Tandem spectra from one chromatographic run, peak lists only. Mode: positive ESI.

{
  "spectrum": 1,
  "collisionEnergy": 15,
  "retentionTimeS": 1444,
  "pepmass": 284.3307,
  "masses": [100.1273, 159.0113, 186.9713, 195.8201, 200.1037, 214.0426, 227.0781, 241.0672, 251.2312, 252.9424, 268.0193, 268.9867, 270.1154, 284.3313],
  "heights": [405, 251, 251, 377, 391, 433, 405, 447, 307, 265, 419, 684, 643, 9999]
}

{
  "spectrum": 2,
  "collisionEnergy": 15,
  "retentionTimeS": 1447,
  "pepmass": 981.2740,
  "masses": [73.0463, 147.0660, 207.0352, 221.0842, 222.0826, 266.9980, 281.0504, 282.0525, 283.0455, 341.0183, 355.0689, 357.0638, 429.0866, 981.2758],
  "heights": [1658, 2154, 2964, 5473, 2192, 2289, 9999, 3733, 2641, 4565, 6928, 2148, 6640, 4763]
}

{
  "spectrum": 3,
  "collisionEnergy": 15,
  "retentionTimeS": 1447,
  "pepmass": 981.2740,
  "masses": [207.0336, 221.0837, 281.0508, 282.0549, 283.0514, 341.0173, 355.0701, 356.0685, 357.0702, 429.0858, 430.0866, 431.0872, 504.1086, 981.2746],
  "heights": [2160, 3772, 9999, 2090, 1283, 3938, 2502, 1261, 1564, 5117, 1964, 2269, 1603, 2478]
}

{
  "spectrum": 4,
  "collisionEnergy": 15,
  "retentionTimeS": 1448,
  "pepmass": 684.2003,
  "masses": [147.0647, 207.0329, 221.0840, 266.9966, 267.0035, 281.0511, 341.0166, 342.0197, 343.0171, 355.0676, 356.0678, 400.9851, 429.0837, 684.1971],
  "heights": [2396, 3235, 3442, 1795, 2020, 2949, 9999, 1593, 1745, 5229, 1620, 1944, 3376, 3061]
}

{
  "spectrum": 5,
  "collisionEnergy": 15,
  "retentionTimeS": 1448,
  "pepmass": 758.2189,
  "masses": [147.0661, 207.0296, 221.0830, 266.9967, 281.0510, 282.0536, 341.0196, 342.0177, 343.0153, 355.0689, 415.0315, 429.0862, 503.1021, 758.2197],
  "heights": [2785, 876, 1354, 1294, 9999, 1369, 2932, 1211, 718, 1288, 1349, 1860, 1064, 2151]
}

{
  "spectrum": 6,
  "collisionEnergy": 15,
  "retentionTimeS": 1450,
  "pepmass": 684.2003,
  "masses": [147.0652, 207.0327, 221.0841, 266.9984, 281.0513, 341.0168, 342.0198, 343.0175, 355.0693, 356.0708, 357.0686, 429.0886, 431.0930, 684.1994],
  "heights": [2207, 1429, 4194, 2152, 1538, 9999, 2502, 1816, 2842, 1555, 1070, 4289, 1080, 1669]
}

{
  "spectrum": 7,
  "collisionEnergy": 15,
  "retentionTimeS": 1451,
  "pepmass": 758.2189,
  "masses": [147.0649, 207.0316, 221.0841, 281.0506, 282.0530, 283.0474, 326.9656, 341.0170, 342.0165, 343.0141, 355.0664, 415.0344, 503.1080, 758.2188],
  "heights": [2259, 2210, 2544, 9999, 1451, 2013, 2458, 5659, 2496, 1489, 1760, 1391, 2197, 3352]
}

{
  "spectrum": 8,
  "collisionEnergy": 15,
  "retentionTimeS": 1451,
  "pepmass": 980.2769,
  "masses": [147.0672, 207.0319, 221.0829, 266.9975, 281.0499, 282.0517, 283.0490, 341.0190, 355.0699, 357.0684, 415.0385, 429.0876, 930.5450, 980.2760],
  "heights": [1860, 4753, 5361, 2129, 9999, 2993, 2138, 6503, 9018, 2102, 2406, 8319, 4484, 6054]
}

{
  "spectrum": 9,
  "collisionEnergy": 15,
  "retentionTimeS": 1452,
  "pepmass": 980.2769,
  "masses": [207.0301, 221.0842, 281.0517, 282.0514, 341.0174, 342.0156, 355.0709, 356.0671, 415.0357, 429.0879, 430.0870, 431.0822, 503.1026, 980.2777],
  "heights": [1777, 5829, 9999, 2230, 4794, 1631, 7597, 2302, 2392, 4797, 1833, 1223, 1516, 5180]
}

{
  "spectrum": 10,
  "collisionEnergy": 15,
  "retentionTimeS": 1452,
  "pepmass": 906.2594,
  "masses": [207.0312, 221.0833, 222.0847, 281.0505, 341.0177, 342.0162, 355.0698, 356.0649, 356.0741, 415.0326, 429.0876, 430.0921, 906.2480, 906.2648],
  "heights": [4938, 6625, 2090, 4792, 9999, 2727, 9813, 1446, 2844, 1446, 7245, 1877, 2724, 2551]
}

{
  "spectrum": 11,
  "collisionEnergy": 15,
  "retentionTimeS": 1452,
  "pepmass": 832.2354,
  "masses": [147.0656, 207.0326, 221.0830, 266.9985, 281.0499, 282.0524, 326.9652, 341.0182, 355.0683, 356.0698, 357.0674, 400.9822, 415.0398, 832.2370],
  "heights": [1083, 1492, 3847, 2137, 7094, 1847, 1842, 2119, 9999, 3366, 1249, 1205, 1143, 3503]
}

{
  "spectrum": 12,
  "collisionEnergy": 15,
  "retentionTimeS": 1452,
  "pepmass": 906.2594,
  "masses": [147.0635, 147.0678, 207.0319, 221.0835, 266.9989, 281.0497, 341.0168, 342.0158, 355.0694, 415.0363, 429.0877, 430.0904, 431.0875, 906.2552],
  "heights": [1748, 1880, 3838, 5341, 3210, 5395, 8905, 2732, 9999, 1429, 6401, 2495, 2868, 4038]
}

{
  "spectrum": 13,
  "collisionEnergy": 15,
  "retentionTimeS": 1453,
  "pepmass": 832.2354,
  "masses": [147.0657, 207.0295, 221.0833, 266.9975, 267.9984, 281.0514, 326.9667, 341.0159, 341.0237, 355.0687, 356.0680, 357.0678, 358.0662, 832.2354],
  "heights": [1407, 1604, 3166, 1283, 815, 5371, 1252, 1244, 795, 9999, 3064, 2976, 706, 3017]
}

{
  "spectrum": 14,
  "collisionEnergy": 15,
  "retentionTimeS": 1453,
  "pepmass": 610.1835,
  "masses": [73.0464, 147.0652, 221.0839, 222.0858, 266.9988, 268.0012, 281.0495, 281.0545, 282.0517, 355.0699, 356.0705, 357.0636, 400.9818, 401.9837],
  "heights": [1428, 2102, 4926, 1385, 5268, 1384, 4350, 1822, 1367, 9999, 2519, 1688, 2785, 1337]
}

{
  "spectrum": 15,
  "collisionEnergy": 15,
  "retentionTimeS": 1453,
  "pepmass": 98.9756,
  "masses": [81.5451, 87.0248],
  "heights": [5556, 9999]
}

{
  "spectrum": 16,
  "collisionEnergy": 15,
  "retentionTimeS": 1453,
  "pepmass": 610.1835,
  "masses": [73.0473, 147.0669, 221.0824, 221.0875, 222.0878, 267.0008, 268.9966, 281.0516, 355.0670, 356.0700, 357.0633, 395.6731, 400.9852, 415.0342],
  "heights": [1205, 1005, 3222, 1351, 979, 5488, 1551, 3376, 9999, 2998, 1361, 1534, 1446, 1384]
}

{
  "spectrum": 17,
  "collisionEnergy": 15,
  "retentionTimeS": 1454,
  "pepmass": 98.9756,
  "masses": [58.9807],
  "heights": [9999]
}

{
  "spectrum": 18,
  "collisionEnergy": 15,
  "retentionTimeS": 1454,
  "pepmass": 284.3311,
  "masses": [85.0463, 89.9721, 98.0676, 105.0396, 116.9328, 124.9330, 180.0855, 186.2329, 187.9718, 245.0067, 252.0624, 268.9985, 269.1844, 284.3293],
  "heights": [905, 1144, 572, 873, 540, 556, 619, 651, 810, 556, 1000, 572, 540, 9999]
}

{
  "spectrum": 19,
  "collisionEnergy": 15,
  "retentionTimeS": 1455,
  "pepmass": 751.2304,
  "masses": [159.0326, 409.8907, 443.1719, 455.3446, 456.5454, 487.2765, 508.7444, 540.5765, 543.0209, 604.8188, 625.3005, 651.0366, 746.2021, 751.2310],
  "heights": [5932, 5053, 4614, 5053, 8568, 4834, 4504, 7363, 5605, 5385, 5053, 9999, 4943, 6811]
}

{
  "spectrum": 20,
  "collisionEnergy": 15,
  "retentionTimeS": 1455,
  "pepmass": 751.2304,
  "masses": [99.0445, 268.9970, 281.2385, 329.7422, 406.9472, 476.7014, 493.4312, 553.2555, 572.5284, 653.4593, 692.4460, 702.0201, 712.8340, 716.6276],
  "heights": [8022, 4567, 5678, 3828, 3828, 4321, 3950, 5307, 4321, 9999, 6664, 4321, 6913, 5678]
}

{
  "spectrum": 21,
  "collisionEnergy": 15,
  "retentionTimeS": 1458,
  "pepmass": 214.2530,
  "masses": [50.0265, 69.9557, 71.9964, 81.8781, 111.8735, 113.9754, 121.9325, 146.8882, 173.1276, 183.1689, 196.0772, 201.1102, 207.2568, 211.1325],
  "heights": [3122, 5766, 3059, 3764, 3999, 3410, 4470, 9999, 3881, 6118, 5058, 4587, 6703, 4353]
}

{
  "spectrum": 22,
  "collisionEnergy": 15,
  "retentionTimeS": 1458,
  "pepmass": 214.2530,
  "masses": [68.0698, 116.9312, 117.0331, 123.0655, 175.0482, 178.9627, 198.1884, 214.2501],
  "heights": [1106, 922, 1229, 1537, 1465, 922, 983, 9999]
}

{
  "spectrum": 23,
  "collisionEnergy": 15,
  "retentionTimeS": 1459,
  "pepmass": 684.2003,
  "masses": [147.0662, 207.0322, 221.0832, 267.0001, 281.0480, 282.0499, 324.9839, 341.0172, 342.0171, 343.0150, 355.0685, 429.0899, 430.0887, 431.0849],
  "heights": [2822, 3249, 1900, 2484, 1654, 1182, 1144, 9999, 3632, 2069, 1794, 4394, 2539, 1174]
}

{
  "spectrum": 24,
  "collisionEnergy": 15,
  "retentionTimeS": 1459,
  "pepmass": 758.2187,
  "masses": [147.0655, 207.0320, 221.0836, 281.0499, 282.0504, 283.0452, 326.9663, 341.0175, 342.0134, 355.0693, 415.0331, 429.0893, 503.1053, 758.2215],
  "heights": [2881, 1583, 3213, 9999, 1874, 1211, 1620, 4616, 987, 2318, 1247, 987, 1963, 2143]
}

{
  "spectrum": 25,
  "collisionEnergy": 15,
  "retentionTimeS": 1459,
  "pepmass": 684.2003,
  "masses": [207.0314, 221.0854, 240.8908, 266.9988, 281.0507, 341.0160, 342.0162, 343.0115, 355.0681, 401.9828, 429.0866, 430.0913, 431.0856, 684.2023],
  "heights": [2351, 2276, 1001, 1661, 1542, 9999, 2108, 1454, 5170, 1064, 5429, 2331, 2519, 1975]
}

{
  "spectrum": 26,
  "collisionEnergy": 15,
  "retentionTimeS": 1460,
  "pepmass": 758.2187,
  "masses": [147.0658, 207.0323, 221.0833, 281.0502, 282.0528, 283.0466, 326.9631, 341.0171, 342.0175, 355.0687, 415.0334, 429.0892, 503.1071, 758.2149],
  "heights": [2251, 1561, 2126, 9999, 2824, 1312, 1478, 4438, 1803, 2088, 1692, 1118, 2149, 1317]
}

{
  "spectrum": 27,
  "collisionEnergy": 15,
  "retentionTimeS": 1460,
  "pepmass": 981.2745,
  "masses": [207.0332, 221.0843, 222.0806, 281.0507, 282.0506, 341.0164, 342.0140, 342.0215, 355.0694, 429.0843, 430.0874, 431.0852, 503.1008, 504.1036],
  "heights": [3501, 3466, 1324, 9999, 1238, 4060, 1311, 2008, 6469, 3657, 1434, 1500, 1637, 1380]
}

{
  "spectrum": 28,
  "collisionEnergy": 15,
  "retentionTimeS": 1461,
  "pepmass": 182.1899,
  "masses": [82.8736, 82.9988, 94.8715, 126.0229, 126.9607, 182.1900],
  "heights": [9228, 9999, 6537, 5385, 5771, 8847]
}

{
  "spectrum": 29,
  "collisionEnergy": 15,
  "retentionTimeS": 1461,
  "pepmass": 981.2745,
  "masses": [207.0303, 221.0829, 266.9989, 281.0495, 282.0486, 341.0176, 355.0728, 356.0683, 357.0654, 429.0840, 430.0888, 503.1043, 806.7983, 981.2739],
  "heights": [2903, 4890, 3449, 9999, 3593, 6240, 3496, 3576, 2286, 4223, 3159, 2534, 3059, 3823]
}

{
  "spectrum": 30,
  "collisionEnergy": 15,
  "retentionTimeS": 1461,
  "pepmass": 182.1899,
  "masses": [96.0808, 96.9942, 98.0605, 98.9767, 140.0429, 182.1913],
  "heights": [7221, 9999, 6650, 6015, 8022, 9628]
}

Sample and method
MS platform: Waters SYNAPT G2-S
